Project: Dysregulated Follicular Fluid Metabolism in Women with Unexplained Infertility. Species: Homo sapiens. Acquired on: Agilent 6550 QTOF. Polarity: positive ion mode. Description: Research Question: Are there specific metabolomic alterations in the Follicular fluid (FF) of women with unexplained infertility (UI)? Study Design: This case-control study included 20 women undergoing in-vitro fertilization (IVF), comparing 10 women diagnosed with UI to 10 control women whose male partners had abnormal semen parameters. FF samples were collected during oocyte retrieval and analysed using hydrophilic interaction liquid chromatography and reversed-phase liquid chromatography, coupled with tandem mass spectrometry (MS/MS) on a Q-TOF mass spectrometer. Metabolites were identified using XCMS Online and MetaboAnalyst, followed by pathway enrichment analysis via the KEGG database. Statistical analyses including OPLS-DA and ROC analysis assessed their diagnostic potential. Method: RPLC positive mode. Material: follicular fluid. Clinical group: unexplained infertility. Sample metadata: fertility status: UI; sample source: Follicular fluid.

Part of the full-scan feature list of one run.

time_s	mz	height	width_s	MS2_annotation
149	146.1168	1.9e4	15
151	190.0309	1.7e4	24
169	204.1226	4.3e5	17
169	201.0722	2.0e4	22
177	139.1110	3.1e5	19
177	217.1037	8.7e4	19
177	197.1250	7.1e4	19
183	293.2419	2.1e4	39
183	165.0302	1.7e4	17
192	247.1436	5.6e5	19	C14H19N2O2+
192	188.0700	5.6e5	19
192	302.1951	2.0e5	19	C15H28NO5+
192	118.0646	8.4e4	21
192	144.0798	7.2e4	19	C10H10N+
192	146.0591	6.2e4	19
192	170.0592	2.5e4	19
192	117.0573	1.8e4	21
192	143.0723	1.8e4	26
192	115.0539	1.7e4	21
193	144.1012	3.0e5	14
202	202.1793	1.7e6	19
202	102.0910	3.5e4	19
217	112.0750	2.6e4	23
230	245.1272	2.2e4	24	C14H17N2O2+
230	217.1036	2.1e4	22
237	215.0879	2.3e4	17
239	218.1378	5.1e4	15	C10H20NO4+
241	100.0754	1.2e6	15
244	231.1191	1.1e5	12
251	118.0857	1.2e5	111
255	227.1746	1.6e5	20	C12H23N2O2+
255	211.1431	6.6e4	19
255	302.1947	3.6e4	19	C15H28NO5+
255	245.0982	2.9e4	16
255	360.2000	2.2e4	19	C17H30NO7+
255	402.2099	1.8e4	20
255	249.1558	1.6e4	16
259	229.1537	2.5e5	16	C11H21N2O3+
259	111.0438	1.1e5	442
259	160.1323	2.9e4	16
259	105.0363	1.7e4	16
263	261.1296	1.2e5	17
263	239.1477	4.5e4	17
263	208.1325	3.2e4	21
263	111.0801	2.8e4	20
268	281.1038	1.3e5	17	C14H18ClN2O2+
268	282.1477	6.7e4	21
268	346.2208	3.3e4	17	C17H32NO6+
268	222.0304	2.8e4	21
268	180.0203	1.6e4	21
272	194.1168	2.5e4	94
276	114.0912	3.3e6	17
276	245.1346	6.7e4	17
276	102.0909	1.5e4	17
280	232.1531	8.4e4	16
280	272.1843	4.8e4	16
280	259.1141	3.7e4	16
280	223.1309	1.6e4	41
284	158.1170	9.7e5	17	C8H16NO2+
284	363.2152	1.5e5	29	C21H31O5+
284	275.1450	9.5e4	17
284	109.1008	7.6e4	17
288	189.1013	2.5e5	17
294	185.1279	9.2e5	13	C9H17N2O2+
294	126.0911	4.3e5	16	C7H12NO+
294	125.1066	1.2e5	13
294	246.2051	8.9e4	16
294	207.1093	7.8e4	13
294	143.1173	3.7e4	13
294	289.1245	2.6e4	24
294	259.1504	1.8e4	16
297	305.1559	1.2e5	16
297	149.0228	1.1e5	33
297	283.1738	1.1e5	16
297	246.1687	6.5e4	21
297	177.0534	3.5e4	33
297	237.1455	2.8e4	21
297	123.0799	2.4e4	105
297	245.0773	1.9e4	33
297	141.0900	1.8e4	16
297	165.0885	1.7e4	25
301	102.1271	6.2e4	15
301	289.1607	6.2e4	16
301	241.1532	5.9e4	15
301	236.1396	2.5e4	15
301	267.1785	2.3e4	15
301	195.1366	1.7e4	40
301	314.1586	1.6e4	24
304	316.2109	5.3e5	16	C16H30NO5+
304	303.1400	4.0e4	20
304	125.0958	1.8e4	33
309	361.1991	3.1e4	20
309	333.1025	2.8e4	61
309	179.1060	2.4e4	40
313	130.1586	3.7e5	16
313	416.2261	1.1e5	16	C20H34NO8+
313	221.1684	4.1e4	16
313	441.3296	2.2e4	16
313	158.1530	2.2e4	20
313	303.1768	1.9e4	23
313	117.0691	1.6e4	20
317	218.2104	5.2e4	15
317	139.1108	4.5e4	35
317	296.1634	3.9e4	19	C19H22NO2+
317	304.2099	2.6e4	15
317	317.1558	2.3e4	15
317	121.1008	2.1e4	32
317	149.0953	2.0e4	15
317	209.0585	1.7e4	15
317	123.1162	1.6e4	45
320	327.1999	1.6e5	16
320	260.1843	1.4e5	16
320	349.1821	1.1e5	16
320	344.2266	5.4e4	11
320	195.0983	4.3e4	35
320	167.0692	3.3e4	35
320	558.3758	2.8e4	19
320	372.2573	2.0e4	11
324	432.2369	1.4e6	34	C24H34NO6+
324	387.1792	7.8e5	29
324	105.0693	2.1e5	34
324	404.2048	9.3e4	29	C22H30NO6+
324	418.2205	7.8e4	34
324	409.1602	7.4e4	29
324	310.1998	5.1e4	19
324	300.2154	3.9e4	14
324	134.0628	3.0e4	14
324	333.1864	2.9e4	18
324	267.1214	2.3e4	34
324	121.0639	2.2e4	34
324	458.2324	2.2e4	34
324	178.1216	1.5e4	67
328	251.1264	2.4e4	34
328	301.1610	1.6e4	15
331	238.0986	2.9e6	15	C13H16ClNO [M+H]+
331	125.0151	6.3e5	15
331	340.2584	3.8e5	15	C18H34N3O3+
331	207.0561	2.1e5	15	C12H12ClO+
331	220.0878	1.8e5	15
331	624.2696	1.3e5	15
331	179.0612	7.9e4	15	C11H12Cl+
331	362.2397	7.3e4	15
331	128.0615	4.4e4	15
331	115.0539	3.5e4	18
331	385.3150	3.1e4	11
331	165.0094	2.8e4	15
331	322.2472	2.7e4	11
331	152.0255	2.3e4	15
331	153.0686	1.8e4	15
331	165.0453	1.7e4	15
331	189.0457	1.6e4	15
335	485.3566	2.2e5	14	C26H49N2O6+
335	572.3920	1.2e5	18
335	243.1819	1.1e5	14
335	521.3327	9.0e4	14
335	332.2409	2.0e4	14
335	302.1946	1.6e4	22
339	286.2159	7.5e5	14
339	246.2414	4.2e4	21
339	186.2204	2.5e4	18
339	218.1531	2.3e4	18
339	163.0373	2.2e4	29
342	371.2260	1.5e5	11
342	393.2078	8.0e4	14
342	181.1214	7.1e4	18
342	585.3716	4.6e4	14
342	225.0901	3.9e4	26	C15H13O2+
342	248.2208	3.7e4	14
342	311.1848	2.5e4	24
342	416.2829	2.2e4	14
342	377.2128	1.6e4	14
346	314.2317	4.4e5	18
346	162.1266	3.8e4	14
346	180.1376	3.6e4	14
346	302.2309	3.0e4	18
346	323.2049	2.4e4	11
346	295.1889	1.5e4	18
350	561.4714	1.2e5	18
350	122.0960	6.0e4	18	C8H12N+
350	100.0752	1.8e4	21
350	265.1035	1.7e4	15
350	391.2283	1.5e4	15
353	294.1590	1.4e5	14	ondansetron, C18H19N3O [M+H]+
353	613.3484	3.6e4	21
353	430.2418	2.7e4	14
357	393.2849	6.7e5	24	C21H37N4O3+
357	751.5099	5.0e5	18
357	158.1534	4.9e5	18
357	407.3000	1.4e5	21
357	575.4861	2.6e4	21
360	376.2595	1.0e7	28	C21H34N3O3+
360	421.3160	3.8e6	28
360	398.2400	3.7e5	28
360	415.2520	1.1e5	15
360	773.4907	1.1e5	21
360	437.2335	5.8e4	15
360	435.3305	4.9e4	31	C24H43N4O3+
360	292.2001	3.0e4	24
360	768.5344	2.2e4	21
364	367.2306	2.7e4	17
364	389.2119	1.5e4	13
367	316.2469	2.1e5	23	C17H34NO4+
367	279.0922	2.0e5	21
370	453.3415	1.7e5	14	C24H45N4O4+
370	475.3229	1.0e5	14
370	347.2195	3.1e4	52	C21H31O4+
370	599.3871	3.0e4	16
370	340.2479	2.2e4	31
370	498.3982	1.6e4	14
374	459.2779	1.1e5	10
374	481.2595	4.9e4	10
374	295.2032	1.7e4	48
374	471.3050	1.6e4	27
374	300.1979	1.5e4	17
377	331.2256	2.9e6	27	C21H31O3+
377	329.2098	1.3e5	37	C21H29O3+
377	353.2069	4.8e4	31
377	410.2180	1.9e4	24
377	504.3349	1.7e4	14
380	333.2385	1.5e5	24
380	428.2831	3.1e4	14
380	384.7702	2.5e4	20
380	184.1683	1.9e4	17
385	289.2146	6.3e4	24
385	463.3013	1.8e4	31
388	274.2727	1.7e5	31	C16H36NO2+
388	437.1908	2.8e4	37
388	392.2525	2.6e4	27
388	207.1732	2.4e4	31
391	460.2679	9.1e5	27
391	415.2100	4.2e5	27
391	119.0851	1.1e5	34
391	342.2620	1.1e5	34
391	503.3034	7.4e4	13
391	235.1679	5.8e4	34	C15H23O2+
391	520.3298	5.7e4	13
391	446.2512	4.0e4	31
391	326.0836	3.5e4	20
391	525.2849	3.2e4	13
391	486.2635	1.7e4	30
394	566.4241	4.5e4	13
394	472.3089	2.9e4	13
394	399.3231	2.9e4	28
394	455.2819	2.7e4	13
394	588.4059	2.5e4	10
394	209.1888	1.9e4	34
394	201.0533	1.6e4	31
398	286.1426	4.5e5	26	Piperine, C17H19NO3 [M+H]+
398	360.3080	1.4e5	23
398	191.1785	8.9e4	34
398	387.1893	7.1e4	26
398	135.1162	4.7e4	34	C10H15+
398	249.1834	3.8e4	30	C16H25O2+
401	311.1983	3.1e4	23
401	139.1219	1.8e4	13
405	313.2147	6.3e4	60	C21H29O2+
405	564.3556	4.0e4	13
405	547.3291	3.5e4	13
405	218.1528	3.4e4	17
405	248.1630	3.1e4	17
405	569.3105	2.2e4	10
408	516.3346	2.4e4	13
408	499.3075	1.6e4	13
411	311.2192	4.3e4	36
411	362.3026	2.9e4	36
414	317.2449	9.8e5	36
414	360.2885	1.7e5	98
414	381.2588	6.8e4	29
414	404.3344	5.7e4	32
414	299.2351	5.0e4	39
414	339.2265	2.2e4	32
414	333.2016	2.0e4	32
414	281.2244	1.7e4	46
418	315.2320	1.1e7	70	C21H31O2+
418	297.2201	1.9e5	42	C21H29O+
418	109.0644	6.6e4	42
418	356.2774	5.5e4	36
418	115.0538	3.8e4	115
418	608.3812	2.7e4	13
418	255.2091	2.4e4	88
418	273.2192	2.2e4	42
418	159.1158	1.5e4	95
418	239.1778	1.5e4	42
421	337.2126	2.0e5	35
421	629.4534	1.6e5	29	C42H61O4+
421	368.2775	9.5e4	39
421	128.0613	3.0e4	84
421	145.1002	1.6e4	98
421	560.3600	1.5e4	13
424	344.2775	7.1e4	39
427	279.2096	4.5e4	49
430	301.1401	6.7e5	36
433	149.0230	1.3e6	39	C8H5O3+
433	279.1580	5.0e5	39
433	324.2156	4.1e5	43	C18H30NO4+
433	609.2788	2.4e5	29	C33H41N2O9+
433	205.0851	2.3e5	39	C12H13O3+
433	121.0280	1.2e5	39
433	579.2896	7.9e4	26
437	163.0378	3.9e4	43
437	268.2617	2.4e4	40
437	153.0546	1.6e4	39
440	321.1647	4.3e4	33
440	412.2865	2.2e4	37
443	449.3234	1.6e4	40
443	312.1575	1.6e4	75
450	414.3009	2.0e4	27
450	512.3314	2.0e4	37
450	358.2910	2.0e4	59
450	471.3049	1.7e4	37
454	478.3866	1.3e5	37
457	455.3105	7.7e4	41
457	345.2405	1.9e4	38
464	370.2933	1.9e5	42
464	353.1366	2.2e4	35
464	357.2625	2.1e4	21
467	394.2925	3.8e4	42
467	447.3076	3.4e4	35
467	335.2770	2.7e4	35
471	302.3036	3.4e4	39
471	380.3343	1.6e4	31
474	431.3130	8.3e4	42
478	445.2925	2.8e4	39
478	476.3697	2.5e4	59
481	271.2041	5.7e4	49	C19H27O+
481	279.2298	4.1e4	55
481	295.2252	3.8e4	39	C18H31O3+
481	374.3236	3.2e4	55
481	395.2929	2.7e4	49
489	396.3077	4.3e4	38
489	277.2146	2.7e4	49
489	433.3275	2.3e4	62
492	468.3067	4.8e5	34	LPC 14:0, C22H46NO7P [M+H]+
492	372.3085	7.8e4	38
492	490.2873	3.9e4	35
492	342.2979	1.6e4	45
496	462.3906	3.3e4	38
496	309.2401	2.4e4	45
496	353.2637	2.3e4	31
496	381.3128	1.8e4	38
496	429.2612	1.6e4	31
496	253.1938	1.6e4	108
499	399.3238	9.8e4	34	C27H43O2+
499	397.3077	5.6e4	41	C27H41O2+
499	429.2975	3.5e4	62
499	376.3396	3.5e4	27
499	439.3158	3.1e4	27
499	411.2868	2.3e4	27
499	437.2998	2.0e4	31
499	281.2449	1.5e4	41
506	413.3029	1.7e5	30	C27H41O3+
506	443.2769	6.4e4	23
506	516.3033	5.3e4	24
506	388.3397	4.8e4	23
506	460.3753	3.7e4	31
506	458.3588	3.7e4	31
506	293.2456	2.2e4	34
506	311.2557	2.0e4	61
506	365.2639	1.9e4	23
506	512.3316	1.8e4	30
506	325.2717	1.6e4	26
506	488.3400	1.5e4	20
509	494.3225	8.6e5	26
509	415.3184	1.5e5	26	C27H43O3+
509	398.3236	8.9e4	23
509	442.3491	2.6e4	26
509	417.3330	2.5e4	44
509	504.4377	2.1e4	19
509	383.3279	2.0e4	41
512	482.3219	2.1e5	23
512	542.3197	2.0e5	23	C26H50NNaO7P+
512	478.2902	4.2e4	23
512	502.2909	3.0e4	23
512	441.3213	2.8e4	20
512	463.2999	1.7e4	23
516	566.3183	5.1e4	20
516	390.3548	3.7e4	20
516	486.3746	3.1e4	27
516	526.2905	1.9e4	23
516	295.2610	1.7e4	34
518	520.3379	4.9e6	25	LPC 18:2, C26H50NO7P [M+H]+
518	544.3376	1.7e6	25	LPC 20:4, C28H50NO7P [M+H]+
518	485.3445	3.5e4	25
518	454.2903	3.5e4	25
518	502.3703	3.3e4	28
518	502.3238	2.6e4	31
518	508.3348	2.6e4	28
518	228.2308	1.8e4	27
518	330.3344	1.6e4	25
522	568.3374	3.3e5	31	LPC 22:6, C30H50NO7P [M+H]+
522	989.6507	3.4e4	21
522	530.3994	3.2e4	28
522	507.3255	2.3e4	28
522	263.2354	2.0e4	80
526	184.0723	1.3e5	44	C5H15NO4P+
526	327.2876	2.3e4	37
529	424.3396	4.3e4	37
529	529.3700	4.2e4	31
529	551.3514	2.3e4	25
534	574.4242	3.7e4	28
